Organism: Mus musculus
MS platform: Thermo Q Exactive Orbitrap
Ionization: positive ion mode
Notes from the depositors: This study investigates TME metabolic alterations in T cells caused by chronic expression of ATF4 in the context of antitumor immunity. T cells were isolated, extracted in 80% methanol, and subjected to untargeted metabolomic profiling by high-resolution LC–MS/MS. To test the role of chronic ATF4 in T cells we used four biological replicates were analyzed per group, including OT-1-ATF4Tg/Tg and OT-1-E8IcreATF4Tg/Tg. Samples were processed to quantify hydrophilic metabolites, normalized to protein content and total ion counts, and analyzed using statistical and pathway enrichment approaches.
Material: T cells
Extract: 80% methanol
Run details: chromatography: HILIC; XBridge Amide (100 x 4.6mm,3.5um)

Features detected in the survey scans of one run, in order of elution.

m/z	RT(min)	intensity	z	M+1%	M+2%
164.930	12.99	3.0e5	-	-	-
188.175	12.99	2.5e5	-	-	-
428.036	12.99	7.6e4	-	-	-
146.171	12.99	7.2e4	-	-	-
589.992	12.99	6.7e4	-	-	-
422.035	12.99	4.4e4	-	-	-
121.084	12.99	3.7e4	-	-	-
229.191	12.99	3.5e4	-	-	-
130.142	12.99	3.3e4	-	-	-
321.057	12.99	2.3e4	-	-	-
174.160	13.02	5.0e4	-	-	-
649.942	13.02	3.9e4	-	-	-
185.165	13.02	3.8e4	-	-	-
508.041	13.02	3.1e4	-	-	-
343.039	13.02	2.4e4	-	-	-
199.039	13.02	2.2e4	-	-	-
567.941	13.05	9.8e4	-	-	-
82.048	13.05	6.4e4	-	-	-
132.118	13.05	4.3e4	-	-	-
671.923	13.05	3.7e4	-	-	-
261.037	13.05	2.9e4	-	-	-
67.029	13.05	2.8e4	-	-	-
132.097	13.07	2.1e5	-	-	-
106.086	13.07	5.0e4	-	-	-
133.060	13.07	2.9e4	-	-	-
153.064	13.07	2.5e4	-	-	-
261.131	13.07	2.4e4	-	-	-
183.974	13.10	1.7e5	-	-	-
136.940	13.10	1.4e5	-	-	-
104.107	13.10	6.6e4	-	-	-
114.066	13.10	4.3e4	-	-	-
245.233	13.10	2.5e4	-	-	-
142.948	13.13	3.9e5	-	-	-
181.028	13.13	3.5e5	1	9	-
115.123	13.13	2.1e5	-	-	-
122.945	13.13	1.2e5	-	-	-
308.090	13.13	3.7e4	-	-	-
262.907	13.13	3.2e4	-	-	-
278.063	13.13	2.8e4	-	-	-
186.016	13.13	2.7e4	-	-	-
